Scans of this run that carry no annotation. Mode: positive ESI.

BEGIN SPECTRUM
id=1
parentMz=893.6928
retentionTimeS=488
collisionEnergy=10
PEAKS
98.991 <5>
147.004 <5>
152.151 <7>
162.076 <5>
275.202 <5>
489.801 <5>
531.709 <5>
608.826 <13>
669.054 <9>
760.930 <5>
893.695 <100>
END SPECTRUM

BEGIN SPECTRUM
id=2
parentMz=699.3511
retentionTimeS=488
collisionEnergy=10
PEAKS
63.910 <9>
67.057 <9>
81.106 <9>
162.020 <12>
180.814 <10>
252.003 <9>
308.239 <10>
384.079 <9>
429.199 <10>
454.805 <11>
507.156 <10>
527.023 <9>
549.612 <29>
560.679 <9>
610.013 <9>
650.134 <27>
657.796 <10>
661.030 <24>
683.428 <10>
699.352 <100>
END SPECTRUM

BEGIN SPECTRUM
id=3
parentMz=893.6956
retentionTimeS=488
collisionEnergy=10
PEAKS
61.002 <14>
84.911 <8>
342.718 <31>
389.179 <15>
456.664 <11>
475.075 <19>
496.818 <13>
541.124 <30>
551.801 <11>
553.361 <9>
601.085 <12>
639.411 <13>
701.503 <10>
737.965 <9>
773.195 <9>
808.592 <12>
814.535 <13>
814.549 <11>
824.873 <14>
834.904 <18>
852.281 <52>
893.695 <100>
END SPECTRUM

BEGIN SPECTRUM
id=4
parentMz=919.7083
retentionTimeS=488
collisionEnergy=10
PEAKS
60.021 <5>
66.045 <3>
231.771 <3>
249.934 <3>
442.012 <5>
514.897 <26>
524.768 <6>
525.775 <6>
548.912 <3>
597.198 <9>
616.521 <3>
625.400 <5>
631.806 <4>
647.101 <3>
663.479 <3>
686.793 <4>
713.524 <4>
841.487 <5>
862.287 <12>
879.609 <5>
919.707 <100>
END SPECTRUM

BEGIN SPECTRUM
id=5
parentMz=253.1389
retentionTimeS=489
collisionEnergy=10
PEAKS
74.881 <13>
75.879 <13>
105.067 <15>
114.069 <14>
131.861 <20>
153.029 <14>
211.091 <15>
227.892 <13>
253.136 <100>
END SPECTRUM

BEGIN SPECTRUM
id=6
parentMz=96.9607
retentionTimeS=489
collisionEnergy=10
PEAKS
60.956 <88>
68.093 <100>
76.923 <94>
79.104 <88>
END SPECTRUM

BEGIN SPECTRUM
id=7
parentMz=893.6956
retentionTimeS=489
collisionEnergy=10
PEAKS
74.053 <9>
273.946 <8>
400.748 <8>
420.047 <13>
438.125 <8>
548.828 <9>
556.327 <9>
582.615 <14>
611.414 <8>
659.056 <8>
700.037 <28>
843.365 <27>
853.599 <16>
867.868 <16>
872.981 <9>
893.685 <100>
893.703 <96>
END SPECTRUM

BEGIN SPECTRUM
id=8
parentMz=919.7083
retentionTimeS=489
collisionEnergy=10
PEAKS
301.803 <4>
403.035 <4>
408.946 <4>
418.161 <4>
550.487 <4>
557.271 <5>
596.416 <4>
645.208 <5>
684.591 <4>
736.626 <9>
846.025 <5>
887.576 <4>
893.701 <7>
895.695 <6>
916.406 <4>
919.710 <100>
END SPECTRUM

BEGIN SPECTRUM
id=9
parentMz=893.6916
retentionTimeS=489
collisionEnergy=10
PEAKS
54.942 <4>
68.939 <4>
71.925 <4>
77.069 <3>
152.143 <5>
155.160 <3>
278.933 <100>
278.957 <4>
279.000 <4>
311.925 <7>
408.958 <6>
416.278 <5>
464.295 <4>
476.911 <5>
572.751 <5>
594.014 <4>
644.631 <9>
646.235 <4>
702.105 <4>
774.748 <4>
823.135 <4>
893.690 <66>
END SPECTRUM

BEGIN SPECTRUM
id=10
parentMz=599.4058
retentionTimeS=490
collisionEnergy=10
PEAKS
110.976 <19>
138.135 <17>
145.096 <62>
153.907 <23>
191.142 <81>
221.151 <34>
238.254 <17>
247.162 <53>
302.061 <39>
331.142 <20>
340.241 <17>
357.172 <34>
425.468 <18>
515.996 <17>
599.409 <100>
END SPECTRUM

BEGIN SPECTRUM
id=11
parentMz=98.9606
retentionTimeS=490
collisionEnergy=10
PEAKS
51.200 <100>
55.567 <94>
74.042 <94>
END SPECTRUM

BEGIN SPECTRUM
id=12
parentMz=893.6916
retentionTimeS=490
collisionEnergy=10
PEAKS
54.047 <7>
66.073 <7>
105.876 <7>
263.266 <7>
264.809 <7>
266.089 <16>
304.852 <7>
488.517 <7>
550.206 <16>
569.279 <7>
661.329 <8>
724.158 <7>
746.073 <8>
764.763 <13>
878.518 <8>
879.246 <7>
880.911 <7>
893.693 <100>
END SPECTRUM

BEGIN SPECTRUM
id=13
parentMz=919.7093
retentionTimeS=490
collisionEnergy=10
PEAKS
82.090 <11>
210.980 <9>
217.828 <9>
256.911 <9>
384.733 <10>
423.136 <10>
692.493 <9>
742.219 <10>
757.243 <27>
763.252 <12>
919.704 <100>
END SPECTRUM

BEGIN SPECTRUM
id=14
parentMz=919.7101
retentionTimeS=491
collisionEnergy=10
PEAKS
100.957 <8>
106.086 <33>
230.006 <7>
316.963 <6>
323.861 <7>
399.313 <7>
471.465 <7>
558.221 <19>
600.112 <7>
651.960 <10>
674.249 <29>
676.627 <17>
753.557 <9>
774.179 <12>
778.827 <100>
779.905 <8>
849.910 <13>
860.153 <8>
860.928 <12>
871.733 <7>
902.872 <11>
919.706 <95>
END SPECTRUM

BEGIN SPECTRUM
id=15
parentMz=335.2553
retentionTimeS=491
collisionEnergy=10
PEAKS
51.930 <38>
54.074 <68>
89.913 <85>
98.966 <38>
125.864 <36>
142.989 <38>
256.232 <100>
END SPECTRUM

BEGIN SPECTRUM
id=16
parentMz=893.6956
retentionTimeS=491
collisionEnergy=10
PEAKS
73.021 <9>
241.867 <9>
295.095 <18>
342.885 <9>
413.233 <8>
419.723 <9>
433.963 <9>
465.991 <9>
500.084 <8>
503.074 <8>
516.247 <9>
546.679 <18>
612.143 <9>
781.656 <8>
837.341 <12>
859.111 <9>
892.116 <11>
893.684 <100>
893.698 <87>
END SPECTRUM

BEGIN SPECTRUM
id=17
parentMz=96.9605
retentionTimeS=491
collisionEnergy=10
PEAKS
52.910 <100>
65.493 <100>
END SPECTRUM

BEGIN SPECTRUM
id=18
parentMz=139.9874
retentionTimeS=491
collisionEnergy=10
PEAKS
50.153 <81>
54.140 <67>
57.824 <76>
59.553 <76>
67.527 <80>
68.671 <70>
81.362 <76>
91.679 <67>
98.959 <71>
104.209 <71>
109.141 <71>
134.286 <100>
136.663 <71>
END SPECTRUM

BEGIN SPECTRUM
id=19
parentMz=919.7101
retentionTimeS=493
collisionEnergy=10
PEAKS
232.229 <9>
305.033 <9>
467.805 <9>
517.114 <9>
548.163 <9>
551.493 <12>
630.803 <9>
753.886 <9>
870.300 <10>
919.706 <100>
END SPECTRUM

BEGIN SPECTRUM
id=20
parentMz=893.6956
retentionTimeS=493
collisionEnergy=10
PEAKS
76.099 <12>
93.092 <12>
224.988 <12>
398.974 <11>
521.430 <12>
521.464 <16>
602.290 <12>
710.555 <12>
745.820 <16>
787.532 <13>
878.018 <13>
891.148 <12>
893.696 <100>
END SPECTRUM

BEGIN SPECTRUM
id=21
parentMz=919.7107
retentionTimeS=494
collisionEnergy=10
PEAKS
98.992 <6>
271.740 <6>
423.969 <7>
461.669 <6>
566.233 <7>
615.303 <6>
726.463 <8>
728.948 <6>
780.732 <7>
862.388 <5>
866.606 <8>
875.152 <6>
915.246 <5>
919.703 <100>
END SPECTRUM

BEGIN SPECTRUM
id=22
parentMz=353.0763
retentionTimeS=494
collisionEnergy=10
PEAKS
56.047 <36>
117.130 <44>
122.043 <41>
163.891 <38>
179.036 <36>
198.894 <38>
204.836 <44>
237.010 <38>
261.218 <69>
295.230 <38>
297.211 <64>
341.111 <100>
END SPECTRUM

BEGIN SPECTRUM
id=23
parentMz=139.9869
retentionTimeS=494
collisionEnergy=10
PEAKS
74.554 <44>
85.876 <47>
94.207 <44>
100.957 <100>
123.681 <47>
END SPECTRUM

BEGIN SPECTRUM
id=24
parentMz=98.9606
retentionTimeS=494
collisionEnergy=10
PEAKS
56.020 <93>
59.953 <100>
80.476 <100>
END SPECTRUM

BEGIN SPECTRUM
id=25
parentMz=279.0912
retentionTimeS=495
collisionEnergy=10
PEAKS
60.908 <10>
145.100 <20>
145.134 <10>
156.886 <12>
163.908 <10>
201.042 <19>
201.051 <10>
202.047 <25>
238.978 <21>
279.091 <100>
END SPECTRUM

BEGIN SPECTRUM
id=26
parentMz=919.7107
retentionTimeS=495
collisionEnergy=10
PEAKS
56.025 <47>
107.867 <43>
327.658 <44>
337.096 <50>
339.331 <47>
351.302 <41>
374.437 <44>
380.249 <44>
465.864 <41>
475.927 <41>
509.759 <44>
590.998 <41>
647.278 <91>
694.412 <100>
711.950 <74>
742.266 <65>
802.085 <88>
836.709 <41>
903.712 <65>
END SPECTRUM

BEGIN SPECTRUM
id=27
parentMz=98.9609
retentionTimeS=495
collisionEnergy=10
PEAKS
81.441 <100>
85.145 <92>
93.258 <82>
END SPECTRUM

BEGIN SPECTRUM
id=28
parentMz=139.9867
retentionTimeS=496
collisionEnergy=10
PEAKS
52.288 <82>
55.789 <82>
77.014 <82>
89.226 <100>
110.061 <82>
END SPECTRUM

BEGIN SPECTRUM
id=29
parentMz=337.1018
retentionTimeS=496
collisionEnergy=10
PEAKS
95.021 <47>
117.140 <44>
203.167 <79>
250.876 <41>
279.839 <68>
280.203 <53>
337.098 <100>
END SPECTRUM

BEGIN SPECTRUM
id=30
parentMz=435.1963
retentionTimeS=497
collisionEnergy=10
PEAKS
88.110 <33>
156.094 <33>
212.980 <60>
216.955 <36>
236.105 <33>
284.768 <57>
330.333 <64>
435.197 <100>
END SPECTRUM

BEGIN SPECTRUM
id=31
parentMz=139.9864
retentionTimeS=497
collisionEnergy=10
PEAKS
79.430 <9>
84.151 <9>
100.956 <12>
106.435 <11>
119.210 <24>
121.443 <61>
121.742 <100>
138.095 <9>
END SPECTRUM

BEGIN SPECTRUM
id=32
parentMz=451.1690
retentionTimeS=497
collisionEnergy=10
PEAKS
64.000 <74>
108.975 <79>
122.067 <79>
159.891 <74>
245.245 <74>
283.115 <100>
445.736 <79>
END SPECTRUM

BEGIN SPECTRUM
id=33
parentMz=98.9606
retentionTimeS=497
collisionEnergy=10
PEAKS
82.862 <100>
90.332 <100>
END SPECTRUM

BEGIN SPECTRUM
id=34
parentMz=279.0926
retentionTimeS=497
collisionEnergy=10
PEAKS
116.964 <9>
136.142 <8>
147.872 <19>
173.047 <18>
200.946 <10>
201.044 <48>
201.058 <18>
211.897 <17>
237.123 <8>
239.245 <8>
262.219 <8>
279.089 <100>
END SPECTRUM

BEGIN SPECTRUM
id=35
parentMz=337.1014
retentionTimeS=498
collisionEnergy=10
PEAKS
64.891 <27>
88.123 <25>
129.866 <25>
133.169 <25>
165.018 <48>
188.946 <100>
334.680 <27>
337.100 <39>
END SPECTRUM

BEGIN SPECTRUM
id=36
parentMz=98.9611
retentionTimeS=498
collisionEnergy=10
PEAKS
55.098 <73>
62.189 <100>
63.265 <76>
73.381 <71>
END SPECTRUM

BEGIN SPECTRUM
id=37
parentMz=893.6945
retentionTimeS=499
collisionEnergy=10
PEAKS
81.888 <5>
115.042 <21>
224.881 <5>
244.898 <5>
305.668 <5>
308.745 <6>
336.406 <5>
353.878 <5>
379.341 <10>
455.734 <6>
461.504 <5>
478.432 <5>
520.969 <6>
579.097 <7>
616.896 <5>
685.171 <5>
817.358 <5>
824.618 <5>
837.899 <9>
876.019 <8>
881.999 <9>
893.696 <100>
END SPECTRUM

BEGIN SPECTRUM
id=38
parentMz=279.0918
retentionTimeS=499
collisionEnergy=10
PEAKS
61.009 <15>
80.088 <13>
113.977 <16>
124.918 <28>
129.069 <12>
130.982 <12>
133.910 <22>
195.996 <13>
201.043 <23>
201.051 <19>
202.047 <46>
233.269 <13>
240.977 <13>
264.110 <20>
268.090 <12>
279.089 <100>
END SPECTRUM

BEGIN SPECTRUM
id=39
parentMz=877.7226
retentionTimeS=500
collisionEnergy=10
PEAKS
66.979 <16>
204.084 <21>
216.247 <15>
225.915 <15>
238.252 <15>
240.096 <15>
253.232 <50>
270.280 <31>
304.828 <16>
326.736 <16>
391.368 <16>
432.000 <20>
546.679 <15>
562.935 <15>
606.147 <16>
622.321 <18>
645.435 <15>
695.784 <20>
708.401 <24>
731.694 <16>
762.170 <88>
877.721 <100>
END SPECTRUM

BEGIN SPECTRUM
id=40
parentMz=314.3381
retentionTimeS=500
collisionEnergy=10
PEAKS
125.870 <100>
232.053 <35>
232.885 <40>
232.893 <44>
263.235 <33>
END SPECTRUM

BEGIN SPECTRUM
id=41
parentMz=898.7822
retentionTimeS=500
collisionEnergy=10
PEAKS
320.655 <28>
328.115 <30>
344.966 <35>
354.731 <25>
382.656 <25>
536.406 <25>
551.550 <26>
599.508 <28>
600.499 <39>
601.519 <96>
602.517 <100>
625.706 <40>
643.566 <26>
659.609 <25>
715.818 <93>
749.054 <25>
771.096 <26>
789.570 <25>
841.679 <46>
898.773 <90>
END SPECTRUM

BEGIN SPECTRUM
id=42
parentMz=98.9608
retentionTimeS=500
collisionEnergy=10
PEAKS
57.316 <78>
67.872 <79>
68.296 <100>
76.727 <79>
END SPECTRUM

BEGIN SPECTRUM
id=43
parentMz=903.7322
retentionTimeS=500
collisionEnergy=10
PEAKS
77.010 <27>
108.850 <24>
180.851 <26>
191.118 <24>
227.213 <24>
268.003 <29>
353.690 <24>
546.398 <49>
560.630 <27>
667.971 <34>
670.152 <58>
739.119 <36>
740.775 <26>
741.147 <27>
788.667 <31>
809.933 <44>
817.596 <34>
826.914 <26>
840.207 <26>
860.852 <24>
903.725 <100>
903.743 <32>
END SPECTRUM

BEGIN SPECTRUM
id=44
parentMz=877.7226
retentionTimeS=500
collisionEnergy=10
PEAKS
115.081 <24>
198.183 <16>
215.876 <16>
312.294 <17>
440.481 <22>
451.110 <16>
476.687 <17>
531.205 <17>
566.166 <17>
621.482 <24>
650.637 <18>
659.665 <16>
677.860 <16>
708.229 <17>
720.320 <16>
815.685 <16>
877.726 <100>
END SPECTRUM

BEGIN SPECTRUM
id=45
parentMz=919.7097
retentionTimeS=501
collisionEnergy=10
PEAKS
70.987 <7>
75.925 <7>
135.925 <10>
161.878 <7>
235.799 <27>
272.314 <65>
312.805 <8>
391.055 <7>
419.167 <15>
477.808 <7>
532.723 <7>
593.458 <8>
640.738 <7>
659.912 <9>
665.206 <25>
682.947 <18>
767.248 <11>
784.634 <16>
807.118 <7>
907.977 <18>
919.702 <100>
919.720 <42>
END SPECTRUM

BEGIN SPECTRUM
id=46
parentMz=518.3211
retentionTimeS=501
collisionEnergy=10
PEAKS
171.830 <12>
184.070 <44>
307.128 <17>
394.442 <11>
460.410 <14>
472.813 <18>
518.316 <100>
END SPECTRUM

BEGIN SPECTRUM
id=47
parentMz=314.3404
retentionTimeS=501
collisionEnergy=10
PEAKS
112.035 <100>
131.879 <37>
146.178 <37>
158.887 <37>
223.102 <37>
240.806 <39>
END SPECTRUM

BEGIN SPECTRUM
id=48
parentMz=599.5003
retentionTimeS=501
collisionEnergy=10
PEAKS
82.072 <44>
123.120 <30>
149.133 <78>
151.076 <36>
165.868 <24>
186.160 <22>
264.239 <100>
438.089 <40>
517.094 <29>
532.907 <22>
542.723 <29>
599.492 <79>
599.504 <76>
END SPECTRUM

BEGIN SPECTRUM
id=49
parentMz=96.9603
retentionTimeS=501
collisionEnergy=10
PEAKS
53.344 <100>
57.868 <82>
58.131 <88>
68.239 <94>
78.030 <88>
80.058 <100>
END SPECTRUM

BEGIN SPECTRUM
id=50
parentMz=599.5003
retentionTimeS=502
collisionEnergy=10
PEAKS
82.049 <26>
105.068 <33>
121.832 <24>
121.990 <72>
134.122 <26>
165.135 <26>
169.096 <45>
187.146 <41>
221.154 <41>
231.012 <24>
233.026 <24>
239.055 <26>
248.235 <26>
250.757 <26>
269.191 <41>
282.907 <47>
285.957 <24>
331.687 <24>
440.821 <26>
511.051 <24>
599.495 <46>
599.506 <100>
END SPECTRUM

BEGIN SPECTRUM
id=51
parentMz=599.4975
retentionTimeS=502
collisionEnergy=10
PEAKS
66.988 <38>
70.913 <38>
83.029 <47>
93.956 <35>
101.102 <38>
130.013 <40>
134.051 <38>
134.061 <35>
138.074 <48>
163.835 <38>
308.175 <76>
339.337 <35>
345.312 <48>
391.233 <38>
393.757 <40>
534.858 <35>
535.167 <48>
543.461 <43>
599.497 <100>
END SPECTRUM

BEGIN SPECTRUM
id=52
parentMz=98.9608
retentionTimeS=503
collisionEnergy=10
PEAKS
51.279 <89>
58.567 <83>
64.868 <83>
73.640 <100>
78.119 <78>
86.560 <78>
END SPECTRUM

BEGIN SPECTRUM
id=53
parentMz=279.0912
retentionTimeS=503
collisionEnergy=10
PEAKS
110.945 <33>
172.013 <36>
178.135 <31>
201.042 <100>
211.893 <44>
216.016 <31>
219.959 <62>
251.200 <60>
279.092 <93>
END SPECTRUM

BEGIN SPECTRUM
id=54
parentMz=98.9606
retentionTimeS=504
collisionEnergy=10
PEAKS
70.294 <100>
END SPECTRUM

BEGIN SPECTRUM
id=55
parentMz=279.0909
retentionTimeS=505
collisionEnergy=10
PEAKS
96.064 <11>
124.104 <12>
128.059 <14>
136.938 <18>
140.133 <11>
166.902 <11>
171.034 <32>
171.869 <26>
174.051 <14>
195.941 <20>
197.912 <18>
201.044 <58>
209.943 <30>
220.828 <11>
223.847 <12>
279.089 <100>
END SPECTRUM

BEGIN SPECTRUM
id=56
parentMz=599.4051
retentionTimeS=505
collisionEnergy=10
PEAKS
163.110 <44>
166.092 <31>
178.980 <25>
195.980 <58>
211.152 <61>
221.152 <29>
275.278 <100>
299.204 <75>
311.200 <42>
349.870 <39>
370.200 <25>
373.244 <34>
388.910 <25>
398.195 <25>
413.136 <58>
474.683 <27>
478.796 <25>
496.765 <95>
516.332 <25>
543.470 <31>
569.359 <37>
599.403 <54>
END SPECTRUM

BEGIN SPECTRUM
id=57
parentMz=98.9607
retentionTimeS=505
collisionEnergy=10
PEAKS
54.207 <33>
73.561 <100>
END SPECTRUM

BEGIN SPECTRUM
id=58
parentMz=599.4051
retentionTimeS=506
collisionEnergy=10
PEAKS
84.120 <28>
135.117 <51>
170.955 <36>
177.123 <53>
185.130 <34>
189.125 <38>
191.103 <51>
203.145 <40>
221.151 <36>
245.225 <43>
247.159 <43>
247.798 <66>
329.773 <26>
335.305 <34>
353.729 <60>
365.243 <89>
599.408 <100>
END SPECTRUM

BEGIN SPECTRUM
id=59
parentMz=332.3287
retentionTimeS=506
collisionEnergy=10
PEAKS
118.026 <14>
121.100 <17>
193.920 <22>
230.009 <15>
233.124 <41>
233.829 <26>
240.269 <45>
307.812 <14>
332.326 <100>
END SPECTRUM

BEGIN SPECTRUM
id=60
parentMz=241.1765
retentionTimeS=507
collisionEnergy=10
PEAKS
83.929 <32>
123.912 <34>
158.973 <52>
160.087 <100>
184.035 <36>
END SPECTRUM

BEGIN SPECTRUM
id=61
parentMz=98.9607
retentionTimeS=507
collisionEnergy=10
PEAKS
77.986 <93>
81.886 <100>
86.029 <93>
95.041 <93>
END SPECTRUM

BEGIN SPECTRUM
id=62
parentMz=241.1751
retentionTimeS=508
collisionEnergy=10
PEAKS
96.961 <40>
116.910 <31>
156.936 <100>
167.898 <29>
202.856 <31>
237.887 <31>
END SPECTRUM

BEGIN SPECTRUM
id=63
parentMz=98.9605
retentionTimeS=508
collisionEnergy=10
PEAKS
69.990 <93>
70.545 <97>
72.587 <99>
77.523 <93>
77.530 <100>
END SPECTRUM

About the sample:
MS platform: Waters SYNAPT G2-S
